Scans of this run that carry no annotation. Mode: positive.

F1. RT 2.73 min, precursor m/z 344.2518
(323.134 163)
(317.109 180)
(316.073 200)
(309.114 330)
(245.185 239)
(242.100 169)
(229.154 513)
(215.141 276)
(214.161 423)
(213.161 1000)
(201.135 166)
(199.072 172)
(197.130 180)
(185.163 287)
(185.053 180)
(182.058 555)
(181.051 296)
(163.077 262)
(161.061 189)
(142.126 220)
(117.088 177)
(86.096 208)

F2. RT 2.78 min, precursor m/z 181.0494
(164.136 254)
(131.969 1000)
(120.053 791)
(111.048 910)
(97.973 686)
(93.071 716)

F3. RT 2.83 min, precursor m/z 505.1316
(505.128 1000)
(503.307 141)
(503.263 135)
(389.206 198)
(358.134 126)
(351.221 144)
(307.112 149)
(297.111 138)
(293.139 184)
(263.161 158)
(261.150 152)
(246.148 178)
(243.130 144)
(242.155 161)
(239.143 161)
(220.037 175)
(214.065 184)
(198.113 118)
(189.157 247)
(181.086 129)
(164.104 167)
(129.100 236)

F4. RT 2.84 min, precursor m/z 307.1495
(307.148 1000)
(305.190 74)
(305.134 127)
(292.013 35)
(289.145 58)
(274.135 106)
(260.126 129)
(255.100 91)
(253.184 86)
(249.115 67)
(241.984 184)
(237.993 102)
(231.022 97)
(207.129 80)
(199.186 121)
(177.004 121)
(109.105 106)
(84.045 136)

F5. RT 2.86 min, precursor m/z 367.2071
(367.203 1000)
(365.182 72)
(365.142 135)
(349.188 95)
(348.117 60)
(340.242 101)
(327.054 62)
(307.170 95)
(301.145 99)
(293.156 70)
(289.182 64)
(268.158 58)
(251.131 58)
(218.123 47)
(216.061 59)
(186.119 73)
(181.081 112)
(173.125 78)
(153.106 67)
(134.044 105)
(121.059 58)
(120.084 112)

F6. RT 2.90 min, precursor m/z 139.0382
(139.037 1000)
(122.034 56)
(121.028 995)
(98.988 43)

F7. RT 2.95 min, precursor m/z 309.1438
(309.143 1000)
(307.223 108)
(307.151 96)
(303.144 43)
(291.204 44)
(291.128 74)
(286.070 58)
(285.075 78)
(273.122 56)
(253.090 68)
(251.158 47)
(247.027 42)
(204.100 38)
(185.151 45)
(177.022 68)
(169.023 35)
(163.151 44)
(141.123 60)
(123.041 50)
(117.050 44)
(107.085 58)
(99.081 53)

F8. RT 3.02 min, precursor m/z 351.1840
(349.309 198)
(349.259 214)
(349.164 492)
(349.102 262)
(344.154 166)
(335.146 1000)
(333.160 299)
(329.316 337)
(306.152 256)
(291.159 160)
(257.114 342)
(255.069 305)
(187.132 353)
(185.091 240)
(182.052 321)
(170.055 551)
(155.101 481)
(133.090 310)
(107.087 401)
(99.043 267)

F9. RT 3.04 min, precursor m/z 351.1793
(351.177 1000)
(349.177 141)
(349.103 525)
(335.140 366)
(333.200 243)
(331.204 156)
(327.024 170)
(317.176 141)
(269.148 163)
(253.092 279)
(237.053 264)
(221.115 141)
(211.101 170)
(208.045 199)
(205.087 181)
(204.109 185)
(202.105 192)
(196.000 214)
(190.997 283)
(180.075 232)
(169.130 214)
(159.081 254)

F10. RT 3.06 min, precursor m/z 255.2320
(245.170 174)
(237.224 1000)
(237.048 205)
(219.217 763)
(213.177 121)
(195.175 344)
(179.171 192)
(167.140 322)
(153.131 603)
(151.150 245)
(139.112 447)
(137.132 281)
(135.115 214)
(132.097 174)
(124.122 223)
(121.104 393)
(112.084 232)
(107.089 357)
(97.068 295)

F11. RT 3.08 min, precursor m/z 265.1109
(265.109 191)
(263.125 237)
(249.166 253)
(235.098 393)
(227.170 222)
(224.096 78)
(219.104 144)
(217.089 276)
(206.089 619)
(205.088 1000)
(204.836 93)
(190.070 335)
(188.083 183)
(175.083 327)
(173.064 669)
(159.078 199)
(157.058 253)
(145.064 121)

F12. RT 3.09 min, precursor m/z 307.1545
(307.150 1000)
(305.239 60)
(305.138 111)
(291.113 72)
(245.071 49)
(183.054 56)
(170.927 12)
(168.917 18)
(168.111 49)
(167.072 63)
(165.089 59)
(107.089 60)

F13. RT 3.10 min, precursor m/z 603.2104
(603.203 332)
(441.157 126)
(433.186 85)
(420.144 64)
(417.191 59)
(416.157 132)
(415.165 1000)
(359.134 63)
(343.198 63)
(322.161 59)
(299.150 64)
(288.048 58)
(287.108 72)
(266.152 85)
(263.080 207)
(246.090 68)
(245.066 274)
(227.060 192)
(216.104 59)
(209.046 85)
(179.071 66)
(137.065 70)

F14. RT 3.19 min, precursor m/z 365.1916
(365.192 1000)
(363.256 360)
(363.180 184)
(363.133 173)
(361.225 235)
(342.154 158)
(342.132 184)
(331.205 213)
(326.019 291)
(319.163 202)
(313.172 180)
(311.227 191)
(276.175 213)
(261.067 184)
(209.150 198)
(188.119 162)
(183.147 158)
(183.100 191)
(145.122 198)
(121.035 265)
(111.075 210)
(96.090 254)

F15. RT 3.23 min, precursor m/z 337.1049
(337.102 1000)
(335.244 63)
(335.207 114)
(335.177 130)
(329.199 63)
(319.292 67)
(319.155 63)
(313.149 64)
(293.175 58)
(277.215 142)
(261.211 74)
(235.062 64)
(230.037 66)
(221.157 66)
(203.062 69)
(201.112 58)
(193.098 103)
(176.081 63)
(159.076 73)
(144.102 61)
(139.046 85)
(97.104 100)

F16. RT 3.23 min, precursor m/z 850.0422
(808.997 285)
(807.998 1000)
(676.968 90)
(675.990 146)
(655.970 60)
(604.118 89)
(593.341 56)
(550.163 56)
(544.964 61)
(471.951 93)
(388.988 57)
(344.933 67)
(339.943 95)
(328.962 65)
(325.980 53)
(319.936 99)
(319.131 74)
(313.151 76)
(247.938 79)
(225.091 56)
(199.073 59)
(146.982 56)

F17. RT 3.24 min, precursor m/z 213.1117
(167.102 381)
(165.128 88)
(149.936 388)
(149.059 1000)
(143.992 75)
(109.102 510)

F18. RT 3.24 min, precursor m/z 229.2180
(229.216 1000)
(217.074 103)
(213.111 179)
(205.005 92)
(187.058 133)
(184.163 66)
(165.082 140)
(149.059 234)
(128.073 64)
(126.099 112)
(121.090 72)
(98.061 120)
(89.060 87)

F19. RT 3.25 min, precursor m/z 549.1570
(549.153 1000)
(547.292 52)
(532.261 38)
(365.201 51)
(365.076 69)
(338.103 105)
(337.189 50)
(337.100 168)
(323.074 52)
(321.927 37)
(321.154 50)
(264.964 51)
(208.110 36)
(192.035 53)
(181.050 39)
(177.053 35)
(175.985 46)
(148.063 55)
(133.951 40)
(133.106 45)
(115.965 91)
(86.098 74)

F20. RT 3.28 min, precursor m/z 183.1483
(183.146 820)
(177.976 161)
(157.147 238)
(156.140 1000)
(141.959 447)
(97.967 183)
(93.064 209)

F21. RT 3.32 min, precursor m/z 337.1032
(337.100 1000)
(335.217 69)
(335.185 139)
(330.038 15)
(320.159 57)
(318.222 33)
(317.165 41)
(311.182 27)
(303.230 41)
(301.198 46)
(301.125 31)
(291.239 49)
(277.174 47)
(226.098 19)
(171.134 72)
(165.090 74)
(163.120 44)
(131.040 40)
(130.105 45)

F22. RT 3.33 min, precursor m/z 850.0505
(850.049 332)
(833.413 35)
(808.999 134)
(808.002 1000)
(721.253 54)
(675.984 70)
(635.159 35)
(543.944 47)
(519.145 41)
(497.160 44)
(471.989 33)
(370.128 45)
(348.972 43)
(338.156 33)
(327.987 38)
(309.180 44)
(306.202 35)
(299.920 45)
(278.050 33)
(247.928 32)
(227.928 33)
(167.031 32)

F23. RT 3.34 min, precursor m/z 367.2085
(367.203 1000)
(365.247 48)
(365.193 165)
(365.131 157)
(350.198 50)
(349.188 52)
(347.217 63)
(337.205 46)
(326.179 61)
(309.190 49)
(309.159 119)
(297.174 44)
(293.132 51)
(281.204 44)
(270.185 44)
(252.113 61)
(251.125 152)
(203.107 54)
(183.100 45)
(167.060 48)
(166.087 45)
(111.038 45)

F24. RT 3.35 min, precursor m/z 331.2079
(331.206 1000)
(329.189 40)
(294.174 195)
(282.187 285)
(280.171 217)
(278.190 108)
(277.181 177)
(273.172 307)
(265.176 97)
(257.006 126)
(255.066 318)
(253.128 227)
(249.146 108)
(233.123 170)
(231.098 126)
(177.051 130)
(152.069 130)
(151.073 181)
(149.061 292)
(120.083 314)
(105.035 213)
(86.104 181)

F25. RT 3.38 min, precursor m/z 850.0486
(850.051 616)
(809.007 220)
(807.999 1000)
(675.977 169)
(655.976 81)
(640.014 68)
(567.171 67)
(543.963 117)
(532.165 60)
(488.113 64)
(475.106 67)
(435.214 70)
(374.155 72)
(357.942 73)
(319.921 64)
(301.154 79)
(299.081 64)
(273.115 64)
(256.966 79)
(246.912 92)
(165.949 58)
(157.103 62)

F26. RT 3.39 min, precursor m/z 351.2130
(351.212 1000)
(349.190 107)
(334.202 62)
(333.196 85)
(329.167 47)
(313.220 42)
(305.148 58)
(303.194 49)
(293.322 31)
(293.134 39)
(283.160 38)
(275.152 54)
(266.070 45)
(265.142 45)
(251.122 38)
(245.094 36)
(235.093 51)
(232.917 38)
(223.099 52)
(211.145 35)
(139.052 54)
(90.053 52)

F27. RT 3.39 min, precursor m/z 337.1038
(337.108 1000)
(335.182 258)
(329.801 19)
(329.178 65)
(325.233 58)
(319.133 53)
(312.187 58)
(301.137 108)
(295.196 54)
(293.191 81)
(291.185 49)
(291.124 63)
(240.136 49)
(181.161 65)
(171.139 49)
(108.046 53)
(97.030 68)

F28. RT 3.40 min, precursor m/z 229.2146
(229.212 1000)
(211.200 214)
(209.187 228)
(206.886 126)
(192.175 118)
(191.185 183)
(190.069 230)
(182.127 185)
(135.115 132)
(128.885 37)
(105.029 169)
(103.065 197)

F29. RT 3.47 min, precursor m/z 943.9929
(943.993 1000)
(941.336 140)
(923.408 92)
(687.948 111)
(685.319 90)
(653.129 148)
(610.217 131)
(607.339 102)
(560.181 111)
(548.671 136)
(516.209 90)
(459.329 165)
(428.520 148)
(412.109 97)
(397.068 116)
(375.126 107)
(299.039 198)
(295.041 107)
(287.053 123)
(266.106 107)
(205.045 116)
(91.054 179)

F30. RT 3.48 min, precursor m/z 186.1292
(186.126 734)
(181.955 230)
(181.014 203)
(167.107 243)
(164.106 606)
(163.911 164)
(163.111 1000)
(151.112 252)
(144.993 252)
(134.004 203)
(125.061 199)
(113.961 173)

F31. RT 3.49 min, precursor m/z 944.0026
(943.996 1000)
(940.435 167)
(800.246 164)
(777.369 157)
(666.879 228)
(659.697 171)
(587.800 206)
(517.020 153)
(506.265 203)
(487.156 199)
(449.205 206)
(445.149 182)
(387.220 221)
(385.116 210)
(342.176 171)
(334.126 210)
(331.100 203)
(320.949 185)
(319.096 167)
(283.049 164)
(259.061 167)
(185.127 249)

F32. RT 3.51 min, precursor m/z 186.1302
(186.131 1000)
(181.972 193)
(181.124 257)
(164.119 286)
(163.962 71)
(162.095 179)
(144.993 179)
(139.116 368)
(107.081 204)
(107.051 186)
(75.022 175)

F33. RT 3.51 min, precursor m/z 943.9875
(943.979 1000)
(821.380 90)
(727.274 81)
(555.074 81)
(547.118 74)
(507.985 90)
(505.078 74)
(494.580 101)
(490.321 74)
(479.164 106)
(469.202 83)
(468.149 158)
(445.149 97)
(412.128 112)
(371.157 88)
(327.986 88)
(275.073 115)
(226.116 79)
(209.127 139)
(207.066 117)
(200.035 112)
(181.054 122)

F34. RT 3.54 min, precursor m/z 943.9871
(943.979 1000)
(941.439 86)
(903.870 113)
(850.456 91)
(832.440 71)
(783.259 91)
(721.241 89)
(686.125 86)
(685.301 100)
(658.017 73)
(627.180 148)
(544.065 126)
(510.095 95)
(417.151 128)
(409.127 113)
(391.135 82)
(383.073 86)
(343.160 82)
(329.170 86)
(323.126 84)
(259.145 102)
(245.085 135)

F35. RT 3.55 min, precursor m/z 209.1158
(209.114 1000)
(191.151 168)
(149.057 133)
(137.093 114)
(135.107 229)
(121.110 54)
(113.096 219)

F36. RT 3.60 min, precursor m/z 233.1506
(233.148 1000)
(229.106 145)
(223.024 286)
(217.108 188)
(217.087 212)

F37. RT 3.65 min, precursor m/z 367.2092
(367.206 1000)
(365.192 910)
(349.046 166)
(343.147 189)
(338.173 185)
(331.176 151)
(324.170 234)
(305.164 204)
(304.193 245)
(292.134 193)
(263.157 200)
(259.024 230)
(251.122 313)
(249.120 253)
(207.103 264)
(206.085 193)
(184.019 158)
(183.093 211)
(166.056 241)
(165.090 524)
(125.096 264)
(97.021 181)

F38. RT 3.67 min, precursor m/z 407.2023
(405.182 288)
(355.228 398)
(349.162 670)
(347.234 398)
(319.147 1000)
(313.177 441)
(311.115 373)
(298.158 483)
(297.225 517)
(294.130 432)
(291.138 390)
(281.176 424)
(275.125 611)
(265.140 297)
(251.115 466)
(249.113 416)
(238.139 305)
(209.090 382)
(179.070 500)
(165.060 466)
(127.086 856)
(114.986 432)

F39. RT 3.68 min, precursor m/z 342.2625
(342.265 1000)
(340.138 182)
(313.207 174)
(311.339 64)
(311.172 44)
(305.220 182)
(295.126 85)
(289.135 41)
(281.171 115)
(281.145 120)
(280.109 187)
(249.089 144)
(234.117 105)
(227.166 156)
(227.053 146)
(224.128 38)
(221.091 123)
(165.042 182)
(163.076 167)
(145.101 136)

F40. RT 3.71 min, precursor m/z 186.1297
(186.132 503)
(173.981 151)
(167.106 246)
(163.115 1000)
(161.895 125)
(146.037 225)

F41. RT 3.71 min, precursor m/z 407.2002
(407.200 1000)
(405.318 90)
(405.252 30)
(405.181 25)
(391.350 95)
(391.235 141)
(391.180 57)
(389.018 105)
(388.345 109)
(374.225 110)
(373.228 101)
(349.171 110)
(349.111 50)
(333.194 42)
(265.143 97)
(262.157 179)
(251.130 128)
(233.118 110)
(225.103 29)
(193.119 141)
(123.039 95)

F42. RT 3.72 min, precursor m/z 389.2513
(389.247 1000)
(387.345 141)
(387.234 69)
(387.204 113)
(359.148 49)
(357.123 65)
(352.216 69)
(340.123 72)
(329.159 109)
(287.070 49)
(280.098 36)
(276.083 83)
(271.185 70)
(267.116 69)
(265.144 72)
(187.109 75)
(181.052 129)
(167.033 86)
(165.092 89)
(149.018 98)
(137.055 70)
(111.045 93)

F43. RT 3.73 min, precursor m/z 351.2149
(351.211 1000)
(349.243 40)
(349.196 139)
(349.155 35)
(335.159 25)
(334.204 14)
(333.304 19)
(333.207 21)
(327.163 69)
(315.177 22)
(291.162 33)
(283.044 33)
(274.029 23)
(268.155 38)
(267.152 12)
(249.148 46)
(171.117 41)
(171.059 27)
(129.057 44)

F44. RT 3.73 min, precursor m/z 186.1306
(186.129 833)
(181.953 343)
(181.131 208)
(172.826 131)
(171.891 261)
(167.143 171)
(167.098 245)
(164.067 57)
(163.117 1000)
(163.089 253)
(123.078 310)
(117.932 147)
(95.087 269)
(83.083 286)

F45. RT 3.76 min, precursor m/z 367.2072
(367.204 1000)
(365.244 147)
(365.195 485)
(365.132 530)
(362.225 203)
(343.177 177)
(339.222 229)
(331.180 188)
(323.107 165)
(309.212 188)
(307.190 207)
(303.201 180)
(300.127 139)
(267.164 184)
(261.108 154)
(241.168 135)
(195.104 282)
(185.130 177)
(175.129 259)
(163.118 192)
(131.046 169)
(99.042 274)

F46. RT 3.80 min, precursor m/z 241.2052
(241.201 1000)
(224.210 177)
(223.206 174)
(213.064 177)
(206.985 101)
(205.190 165)
(203.128 203)
(183.171 158)
(140.140 225)
(127.963 133)
(123.116 313)
(121.102 332)
(84.078 193)

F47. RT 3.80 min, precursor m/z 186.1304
(186.127 1000)
(169.117 229)
(163.117 791)
(143.916 133)
(136.952 150)

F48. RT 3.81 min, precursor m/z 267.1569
(251.229 807)
(251.162 344)
(249.145 656)
(245.145 430)
(245.109 591)
(244.093 709)
(233.150 452)
(220.097 591)
(205.183 828)
(153.093 1000)
(121.102 752)

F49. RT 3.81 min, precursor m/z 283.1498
(283.154 1000)
(281.179 117)
(268.158 152)
(265.216 127)
(265.175 160)
(265.141 95)
(261.240 257)
(261.067 160)
(259.128 160)
(243.228 254)
(240.225 170)
(238.223 140)
(225.216 150)
(222.079 152)
(207.207 120)
(205.199 120)
(195.172 130)
(195.074 92)
(183.100 85)
(181.169 152)
(155.106 287)
(125.132 199)

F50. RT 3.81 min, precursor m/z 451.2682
(449.295 237)
(449.249 1000)
(432.132 257)
(431.222 257)
(375.230 343)
(351.186 242)
(309.163 409)
(283.161 333)
(251.135 707)
(238.160 217)
(233.145 207)
(231.116 217)
(225.111 419)
(199.146 445)
(196.093 298)
(191.067 353)
(180.030 268)
(173.114 364)
(168.110 263)
(167.064 293)
(121.065 308)
(109.067 445)

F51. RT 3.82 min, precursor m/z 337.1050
(337.109 1000)
(335.213 39)
(335.178 477)
(333.173 78)
(330.199 45)
(317.060 71)
(309.173 41)
(307.106 41)
(294.197 96)
(283.214 65)
(279.153 60)
(278.166 80)
(276.102 63)
(265.200 80)
(253.174 80)
(240.070 45)
(204.055 95)
(201.159 104)
(187.145 113)
(179.097 77)
(165.058 63)
(138.018 53)

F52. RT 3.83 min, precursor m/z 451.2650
(451.266 1000)
(449.246 120)
(433.224 69)
(431.229 124)
(411.055 68)
(408.199 65)
(333.204 66)
(331.215 92)
(324.228 63)
(311.218 71)
(310.110 118)
(290.090 66)
(282.153 103)
(281.133 81)
(265.100 82)
(251.130 215)
(245.133 74)
(229.138 76)
(212.139 97)
(211.134 118)
(193.159 86)
(175.112 86)

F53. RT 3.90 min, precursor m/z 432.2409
(432.236 1000)
(414.238 262)
(411.202 312)
(399.224 324)
(397.254 225)
(390.219 271)
(384.725 283)
(331.132 217)
(325.194 271)
(323.166 217)
(314.204 299)
(312.175 234)
(311.224 229)
(304.108 467)
(295.225 262)
(251.133 225)
(250.157 221)
(247.128 213)
(240.102 279)
(228.174 266)
(99.042 324)
(97.058 258)

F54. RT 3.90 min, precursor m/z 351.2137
(349.215 245)
(349.179 694)
(349.162 663)
(349.137 398)
(343.188 480)
(333.198 469)
(329.154 1000)
(326.171 449)
(307.198 520)
(303.214 398)
(301.149 184)
(293.164 826)
(286.171 734)
(253.091 480)
(251.110 520)
(233.058 347)
(223.118 571)
(199.100 388)
(123.043 612)
(117.968 816)
(112.086 133)

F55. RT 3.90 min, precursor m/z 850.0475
(850.041 511)
(808.994 169)
(807.996 1000)
(675.976 122)
(643.146 79)
(616.159 49)
(535.112 48)
(471.965 50)
(447.221 50)
(431.935 95)
(409.000 71)
(329.982 61)
(267.084 51)
(247.929 61)
(245.139 55)
(237.093 63)
(236.946 66)
(234.070 49)
(211.127 63)
(210.929 55)
(179.990 65)
(175.987 62)

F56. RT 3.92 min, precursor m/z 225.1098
(225.107 1000)
(167.113 211)
(109.097 147)
(99.083 175)

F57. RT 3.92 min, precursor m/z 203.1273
(203.131 1000)
(185.088 152)
(167.072 145)
(157.123 266)
(156.177 51)
(121.103 188)
(97.112 66)
(97.099 51)

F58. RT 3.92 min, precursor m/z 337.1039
(337.100 1000)
(335.215 685)
(335.177 222)
(334.188 78)
(319.182 109)
(319.143 53)
(299.196 59)
(291.122 89)
(243.170 146)
(235.170 73)
(228.988 117)
(194.117 57)
(175.073 91)
(167.105 89)
(151.071 112)
(142.070 87)

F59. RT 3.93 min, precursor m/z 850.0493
(850.039 302)
(809.002 165)
(807.998 1000)
(695.989 80)
(676.987 98)
(675.974 147)
(655.988 60)
(563.964 122)
(543.958 108)
(523.979 64)
(523.947 101)
(460.993 83)
(386.968 58)
(348.968 82)
(267.117 62)
(254.975 83)
(246.934 70)
(238.975 74)
(236.961 74)
(227.927 81)
(177.048 66)
(164.961 79)

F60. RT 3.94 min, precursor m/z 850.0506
(850.050 438)
(810.026 69)
(808.999 155)
(808.006 1000)
(675.990 95)
(635.979 46)
(583.979 58)
(543.955 56)
(538.982 48)
(493.192 63)
(471.955 64)
(451.946 84)
(440.985 51)
(417.154 59)
(328.978 63)
(315.118 60)
(277.926 55)
(268.009 50)
(234.996 62)
(226.930 45)
(199.148 62)
(171.076 49)

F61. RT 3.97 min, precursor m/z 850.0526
(809.010 119)
(808.004 1000)
(807.883 74)
(675.981 211)
(635.944 65)
(601.185 75)
(575.141 65)
(568.956 69)
(563.952 81)
(531.051 84)
(471.990 64)
(451.945 96)
(417.169 74)
(368.986 64)
(360.922 71)
(243.137 76)
(236.959 79)
(234.961 129)
(231.095 67)
(209.082 115)
(207.068 187)
(205.085 74)

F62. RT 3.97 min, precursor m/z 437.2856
(437.288 1000)
(435.267 188)
(435.225 290)
(420.283 135)
(419.284 153)
(417.225 108)
(378.268 96)
(362.162 92)
(357.220 98)
(337.183 108)
(331.134 115)
(322.112 107)
(285.137 110)
(265.134 140)
(251.135 130)
(237.217 108)
(235.130 92)
(202.992 130)
(199.017 105)
(183.143 121)
(156.074 87)
(107.054 147)

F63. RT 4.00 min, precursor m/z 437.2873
(437.284 1000)
(435.263 640)
(435.238 690)
(422.210 86)
(421.219 112)
(419.285 84)
(418.280 172)
(417.260 98)
(402.227 93)
(396.985 124)
(393.147 103)
(377.188 126)
(353.164 86)
(324.193 81)
(312.219 126)
(298.023 105)
(297.159 124)
(296.099 88)
(265.138 131)
(231.082 136)
(229.139 134)
(225.107 115)

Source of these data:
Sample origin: Homo sapiens
Acquired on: maXis
Preparation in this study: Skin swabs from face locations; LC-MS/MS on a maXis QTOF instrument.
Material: facial skin swab
Treatment: Colgate facial cleanser
Time: day 14, 84 hours after use
Study: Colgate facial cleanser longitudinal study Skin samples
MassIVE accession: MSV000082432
